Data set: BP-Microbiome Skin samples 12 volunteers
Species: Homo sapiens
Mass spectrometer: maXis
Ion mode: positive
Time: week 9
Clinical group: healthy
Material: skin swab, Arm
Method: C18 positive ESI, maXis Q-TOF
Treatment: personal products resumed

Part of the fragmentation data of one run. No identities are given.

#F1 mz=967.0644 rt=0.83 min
strong (>30%): 250.910 316.092 807.425 815.915 922.017
medium (5-30%): 268.919 320.924 368.982 443.859 643.142 677.980 846.126 898.779 924.009

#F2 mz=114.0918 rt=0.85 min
strong (>30%): 82.534 114.091

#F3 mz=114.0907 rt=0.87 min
strong (>30%): 114.090
medium (5-30%): 113.979 114.026 114.151

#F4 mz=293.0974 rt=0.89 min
strong (>30%): 132.070 160.059 160.084 293.101
medium (5-30%): 89.941 138.093 159.097 162.062 210.921 221.093 228.909 247.101 275.096 277.104

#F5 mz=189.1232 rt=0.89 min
strong (>30%): 86.095 132.097 140.948 143.120 144.007 166.165 189.126

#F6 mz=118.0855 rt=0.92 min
strong (>30%): 90.483 118.086

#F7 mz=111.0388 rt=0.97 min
strong (>30%): 74.973 87.001 88.024 90.003 96.007 99.012
medium (5-30%): 92.868

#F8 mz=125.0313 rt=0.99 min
strong (>30%): 79.050 88.993 89.943 106.939 106.989

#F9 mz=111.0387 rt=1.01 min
strong (>30%): 79.016 87.003 96.011 97.028 99.009 100.030 108.016

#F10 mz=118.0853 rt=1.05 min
strong (>30%): 118.086
medium (5-30%): 98.880

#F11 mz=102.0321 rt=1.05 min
strong (>30%): 79.016 84.959 97.026

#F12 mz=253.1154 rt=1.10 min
strong (>30%): 125.136 139.048 146.073 166.096 192.100 208.118 212.010 218.950 235.109

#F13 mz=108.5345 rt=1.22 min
strong (>30%): 87.018 87.068 99.010
medium (5-30%): 98.982

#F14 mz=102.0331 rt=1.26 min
strong (>30%): 97.024 99.531
medium (5-30%): 84.988

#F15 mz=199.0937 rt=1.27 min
strong (>30%): 81.069 170.057 177.979 180.072 181.077 183.145 187.061 199.094
medium (5-30%): 119.130 155.017

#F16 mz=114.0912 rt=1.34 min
strong (>30%): 114.090
weak (<5%): 114.342 114.540

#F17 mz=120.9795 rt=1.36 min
strong (>30%): 84.959 93.048 93.067 102.966 120.979

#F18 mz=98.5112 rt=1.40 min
strong (>30%): 87.002 88.024 90.522 98.512

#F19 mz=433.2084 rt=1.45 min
strong (>30%): 115.083 119.071 146.056 188.072 193.968 206.094 210.044 288.987 365.045
medium (5-30%): 142.060 205.089 205.112 351.145 366.847

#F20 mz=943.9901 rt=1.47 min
strong (>30%): 943.994
medium (5-30%): 365.125 434.912 479.075 480.569 509.088 641.993 653.016 682.106 810.711 811.991 849.159 854.137 919.031

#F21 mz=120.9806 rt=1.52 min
strong (>30%): 84.960 88.020

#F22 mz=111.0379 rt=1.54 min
strong (>30%): 88.020 97.027 99.012
medium (5-30%): 79.016 81.934 87.002 88.076 96.011 111.040
weak (<5%): 88.972 100.022

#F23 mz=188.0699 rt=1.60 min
strong (>30%): 85.069 123.081 126.058 129.101 144.082 144.102 146.054 153.089 155.049 162.012 188.067
medium (5-30%): 165.988
weak (<5%): 157.147

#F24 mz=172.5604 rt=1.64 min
strong (>30%): 114.090 130.051 155.108
weak (<5%): 111.033 145.883

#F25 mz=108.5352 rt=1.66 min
strong (>30%): 87.001 97.511 98.511
medium (5-30%): 98.012

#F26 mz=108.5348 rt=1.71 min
strong (>30%): 81.998 86.999 90.948 96.009 97.030

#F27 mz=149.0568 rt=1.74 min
strong (>30%): 84.959 89.937

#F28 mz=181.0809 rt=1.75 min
strong (>30%): 88.931 95.974 97.967 123.041 129.983 133.026 139.968 141.957 148.980 156.137 158.972 159.970 162.007
medium (5-30%): 157.973

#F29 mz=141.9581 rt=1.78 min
strong (>30%): 83.927 109.040 111.035 113.094 114.098 125.094
medium (5-30%): 97.060 123.078

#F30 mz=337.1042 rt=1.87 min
strong (>30%): 186.928 230.101 238.180 275.010 295.118 327.924 335.193
medium (5-30%): 191.808 222.058 281.056
